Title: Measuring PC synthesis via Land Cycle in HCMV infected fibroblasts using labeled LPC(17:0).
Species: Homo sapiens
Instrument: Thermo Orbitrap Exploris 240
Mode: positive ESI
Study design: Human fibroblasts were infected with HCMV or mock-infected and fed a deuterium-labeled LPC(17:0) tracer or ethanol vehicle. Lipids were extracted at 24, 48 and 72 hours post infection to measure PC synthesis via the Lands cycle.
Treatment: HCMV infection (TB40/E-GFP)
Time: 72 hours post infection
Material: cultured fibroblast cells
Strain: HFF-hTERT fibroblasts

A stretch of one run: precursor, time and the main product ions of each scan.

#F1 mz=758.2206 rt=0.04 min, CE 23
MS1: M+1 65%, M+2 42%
80.9481[611]; 86.0979[463]; 149.0450[1077]; 164.1796[555]
218.1019[525]; 221.0847[1776]; 225.0426[937]; 228.9709[578]
239.0952[1527]; 277.8157[487]; 281.0513[4006]; 295.1026[533]
299.0616[9999]; 341.0186[1468]; 355.0691[4240]; 359.0289[3728]
404.0993[491]; 415.0367[4328]; 429.0885[5742]; 503.1075[5786]
642.9266[514]; 643.8590[618]; 758.2272[743]

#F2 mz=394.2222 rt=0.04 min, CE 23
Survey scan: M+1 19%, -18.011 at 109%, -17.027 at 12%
101.1012[8700]; 123.8485[9999]; 222.9625[9296]; 276.7540[9857]

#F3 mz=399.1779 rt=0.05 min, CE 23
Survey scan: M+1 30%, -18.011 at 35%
89.9736[203]; 124.0123[191]; 129.9845[215]; 228.9628[242]
231.2445[213]; 393.4844[206]; 399.1776[9999]

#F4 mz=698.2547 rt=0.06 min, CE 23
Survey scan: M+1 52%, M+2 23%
88.9780[7314]; 148.9918[6611]; 272.0022[6244]; 295.1033[9999]
325.4019[7240]; 344.1895[7304]

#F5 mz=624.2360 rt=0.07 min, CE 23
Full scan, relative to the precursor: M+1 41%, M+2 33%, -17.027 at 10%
70.8837[3591]; 228.9606[9999]; 246.1553[3376]; 254.0667[3735]
307.6886[4038]; 411.7055[3720]; 484.4870[4231]; 505.6761[4282]

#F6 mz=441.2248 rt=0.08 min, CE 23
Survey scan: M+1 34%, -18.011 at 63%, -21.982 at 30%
78.0124[314]; 109.0035[336]; 202.0894[662]; 306.2634[344]
317.1243[383]; 414.0596[427]; 441.2245[9999]

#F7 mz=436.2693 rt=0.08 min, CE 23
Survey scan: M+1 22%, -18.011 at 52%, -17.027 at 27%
156.1883[4419]; 180.9505[5034]; 186.1562[4531]; 202.0894[9999]
228.9669[7377]; 391.3754[4243]

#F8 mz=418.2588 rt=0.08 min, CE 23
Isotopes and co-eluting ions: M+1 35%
53.8418[7807]; 56.2220[6982]; 60.7454[6884]; 62.6975[6425]
67.6895[7465]; 76.5850[9999]; 85.6446[6933]; 106.3852[6669]
106.7623[7348]; 253.0697[7514]; 264.6666[6835]; 291.3453[6933]
319.4394[6371]; 400.9189[6948]

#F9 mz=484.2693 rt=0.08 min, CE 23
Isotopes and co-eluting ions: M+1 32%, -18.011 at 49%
78.0206[4735]; 88.9781[6080]; 97.0142[5188]; 101.0225[4851]
104.9926[5552]; 116.8952[5901]; 119.9143[5136]; 179.9920[4666]
202.0894[9999]; 228.9605[5537]; 236.9878[4496]; 406.6857[4635]
431.9144[5634]

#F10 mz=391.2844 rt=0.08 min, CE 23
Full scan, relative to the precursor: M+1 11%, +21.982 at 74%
90.0817[5585]; 202.0894[9999]; 291.8232[6059]; 309.6845[5786]
346.4188[6352]

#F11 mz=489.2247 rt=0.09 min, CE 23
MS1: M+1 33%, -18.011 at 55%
57.9110[479]; 71.0371[494]; 408.3014[485]; 489.2251[9999]

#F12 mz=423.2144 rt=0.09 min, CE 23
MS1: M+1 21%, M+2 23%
66.8862[575]; 228.9697[594]; 245.0026[496]; 358.8949[485]
423.2142[9999]

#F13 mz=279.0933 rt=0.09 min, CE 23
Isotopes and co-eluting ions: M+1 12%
54.0288[446]; 56.0128[467]; 165.8506[547]; 227.8392[423]
248.0494[445]; 279.0931[9999]

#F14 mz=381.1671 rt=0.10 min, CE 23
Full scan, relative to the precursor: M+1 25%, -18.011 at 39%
85.1170[548]; 95.9265[482]; 154.8655[471]; 160.8084[481]
161.0560[426]; 175.8728[475]; 202.0895[1130]; 294.9276[568]
330.1946[500]; 381.1671[9999]

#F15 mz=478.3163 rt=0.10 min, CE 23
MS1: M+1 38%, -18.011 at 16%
84.0687[8822]; 123.1645[9438]; 194.0594[9999]; 195.9746[8651]
214.0050[9594]

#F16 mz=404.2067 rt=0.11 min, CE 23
228.9622[9999]; 252.7424[8046]; 318.2773[7821]; 332.6819[7563]
392.4273[8964]

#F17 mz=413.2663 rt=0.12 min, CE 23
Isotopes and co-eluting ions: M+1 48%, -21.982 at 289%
74.9135[1249]; 74.9432[1409]; 216.9657[1451]; 279.1325[1390]
380.2204[1756]; 413.2661[9999]

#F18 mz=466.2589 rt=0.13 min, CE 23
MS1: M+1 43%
57.0855[8310]; 71.9887[8871]; 140.8534[8080]; 142.8555[8588]
153.1449[8930]; 175.8124[7836]; 239.8989[9999]; 407.1726[9843]
461.8668[8603]

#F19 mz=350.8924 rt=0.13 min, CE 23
56.4161[7582]; 64.3273[7836]; 65.8607[8920]; 230.9152[7929]
282.9043[9999]

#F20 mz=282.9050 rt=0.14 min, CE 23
53.6511[8691]; 64.7627[9999]; 71.9951[8676]; 79.2759[7773]
80.5702[8896]; 81.2551[8041]; 81.7170[8622]; 137.7409[8930]

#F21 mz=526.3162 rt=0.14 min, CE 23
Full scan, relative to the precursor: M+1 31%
61.0306[7948]; 62.9676[7206]; 71.0647[9999]; 79.0237[8344]
118.0312[7431]; 281.8478[8886]

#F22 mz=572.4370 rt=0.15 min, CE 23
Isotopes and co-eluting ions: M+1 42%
70.0550[3591]; 87.9449[3581]; 105.8909[3391]; 112.0691[3679]
145.1341[4050]; 228.9673[9999]; 246.0067[3623]; 410.7840[3759]

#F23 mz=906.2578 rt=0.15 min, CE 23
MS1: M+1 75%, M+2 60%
98.9525[4072]; 180.1337[4065]; 228.9352[3735]; 355.0694[9999]
429.0912[8070]; 561.0544[3796]; 664.6318[4480]; 726.9496[3737]

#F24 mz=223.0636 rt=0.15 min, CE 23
115.8675[1323]; 128.9550[1255]; 132.9799[1279]; 209.8380[1294]
223.0634[9999]

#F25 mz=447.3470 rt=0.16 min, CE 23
110.9762[7138]; 130.8276[6811]; 157.2059[6508]; 199.2466[7275]
327.8492[8461]; 429.1471[9999]

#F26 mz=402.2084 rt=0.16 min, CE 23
136.8878[6991]; 145.1377[6850]; 228.9638[9999]; 233.0816[8334]

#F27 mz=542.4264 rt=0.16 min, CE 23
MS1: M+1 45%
126.9109[5039]; 153.2028[5283]; 202.0894[9999]; 219.1492[4995]

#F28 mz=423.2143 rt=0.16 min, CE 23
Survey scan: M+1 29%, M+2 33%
50.0317[8476]; 87.9920[9623]; 147.8133[9999]; 181.8172[9511]

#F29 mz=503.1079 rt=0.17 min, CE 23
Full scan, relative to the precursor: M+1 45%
157.1195[3413]; 167.0557[6723]; 205.0874[3396]; 232.8270[3589]
281.0515[5458]; 299.0623[9999]; 364.8163[3618]; 400.9705[4675]
415.0365[7431]

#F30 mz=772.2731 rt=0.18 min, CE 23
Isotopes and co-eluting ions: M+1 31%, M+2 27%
80.9479[6020]; 174.0473[5136]; 202.0894[9999]; 243.8262[6362]
394.3299[5566]; 469.0949[5180]; 502.0389[4953]; 633.1781[6196]

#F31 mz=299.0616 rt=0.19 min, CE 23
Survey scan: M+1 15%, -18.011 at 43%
69.9651[5048]; 200.0502[6260]; 202.0894[7329]; 216.7924[5210]
225.1273[9999]

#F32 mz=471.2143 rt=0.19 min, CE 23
88.9784[1523]; 190.0791[1465]; 204.9150[1489]; 471.2141[9999]

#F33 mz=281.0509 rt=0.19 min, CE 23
66.0316[2303]; 201.0698[2668]; 281.0510[9999]

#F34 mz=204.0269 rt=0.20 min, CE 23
50.0002[923]; 112.9951[887]; 121.8449[902]; 204.0270[9999]

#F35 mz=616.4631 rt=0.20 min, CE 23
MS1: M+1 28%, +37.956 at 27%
72.0903[5024]; 90.9109[4511]; 202.0894[9999]; 266.8601[5527]
458.8510[6069]; 484.1285[4890]

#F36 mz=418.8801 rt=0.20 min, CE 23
71.9407[3010]; 77.9592[3554]; 107.1270[2983]; 121.1617[3440]
202.0894[7021]; 228.9570[6435]; 228.9711[9999]

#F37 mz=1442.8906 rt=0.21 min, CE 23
361.1016[7724]; 794.9985[8290]; 820.5518[9999]; 905.8090[8368]
977.0966[9477]; 1146.0698[8866]; 1360.0485[8500]

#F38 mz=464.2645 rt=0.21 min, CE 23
59.9497[3576]; 99.8673[3881]; 123.0245[3442]; 205.1888[4067]
228.9580[6928]; 228.9734[9999]; 284.7232[3979]; 345.7656[4191]
368.3018[3474]

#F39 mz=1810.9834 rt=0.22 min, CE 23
202.0893[9999]; 226.4198[4953]; 237.6523[4616]; 285.8445[4455]
304.9463[4436]; 823.3711[4858]

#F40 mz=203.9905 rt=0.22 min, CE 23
88.9784[1473]; 154.8425[1304]; 182.8482[1556]; 203.9906[9999]

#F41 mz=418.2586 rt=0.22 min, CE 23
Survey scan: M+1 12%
54.9332[2154]; 107.9606[2184]; 202.0895[5288]; 228.9558[4065]
228.9712[9999]

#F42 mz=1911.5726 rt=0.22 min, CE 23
243.3909[8891]; 426.2320[7831]; 1420.3308[8686]; 1776.9153[9999]

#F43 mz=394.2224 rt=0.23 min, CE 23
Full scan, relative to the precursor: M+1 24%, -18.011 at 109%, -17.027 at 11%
57.0675[8915]; 88.9783[9164]; 133.9469[9999]; 147.0702[7367]
164.9487[7919]; 214.0948[7763]; 228.9621[8241]

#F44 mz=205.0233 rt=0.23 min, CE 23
58.0220[988]; 88.9781[1272]; 90.9807[930]; 148.1319[1102]
176.1653[1206]; 202.0779[5091]; 205.0230[9999]

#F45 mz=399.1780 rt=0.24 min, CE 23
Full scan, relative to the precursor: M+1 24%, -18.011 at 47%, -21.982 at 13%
173.9142[198]; 202.0772[1022]; 203.0815[219]; 328.7714[202]
399.1777[9999]

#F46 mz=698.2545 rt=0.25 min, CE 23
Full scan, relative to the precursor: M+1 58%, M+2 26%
202.0776[9999]; 207.8103[1438]; 295.1024[1593]; 295.3189[1310]
301.0821[1490]; 411.0398[1402]

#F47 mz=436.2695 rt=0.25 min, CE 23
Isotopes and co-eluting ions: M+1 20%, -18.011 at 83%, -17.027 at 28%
86.0293[1456]; 92.9749[1391]; 110.9345[1650]; 202.0782[9999]
203.0847[1881]; 328.2446[1689]; 362.9583[1640]

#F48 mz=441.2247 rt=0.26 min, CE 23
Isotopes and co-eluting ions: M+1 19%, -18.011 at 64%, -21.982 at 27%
66.0715[328]; 80.9952[427]; 116.9524[322]; 202.0779[2015]
228.9636[677]; 344.3988[322]; 380.8208[324]; 384.1967[378]
386.9075[359]; 415.3747[321]; 441.2243[9999]

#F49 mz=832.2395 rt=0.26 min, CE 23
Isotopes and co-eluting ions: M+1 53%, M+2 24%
100.9705[787]; 202.0781[4733]; 221.0852[1274]; 228.9676[1261]
239.0949[1053]; 281.0518[1038]; 295.1038[859]; 299.0621[1579]
355.0703[9999]; 415.0364[1175]; 429.0895[2805]; 503.1110[1048]
743.1854[758]

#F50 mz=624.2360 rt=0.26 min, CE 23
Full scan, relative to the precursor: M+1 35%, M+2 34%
70.9910[2475]; 95.0003[2058]; 202.0783[9999]; 300.0946[2340]

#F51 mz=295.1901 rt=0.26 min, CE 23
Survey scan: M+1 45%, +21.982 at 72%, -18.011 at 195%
159.0044[2240]; 182.8553[2021]; 202.0773[9999]; 276.9594[2187]
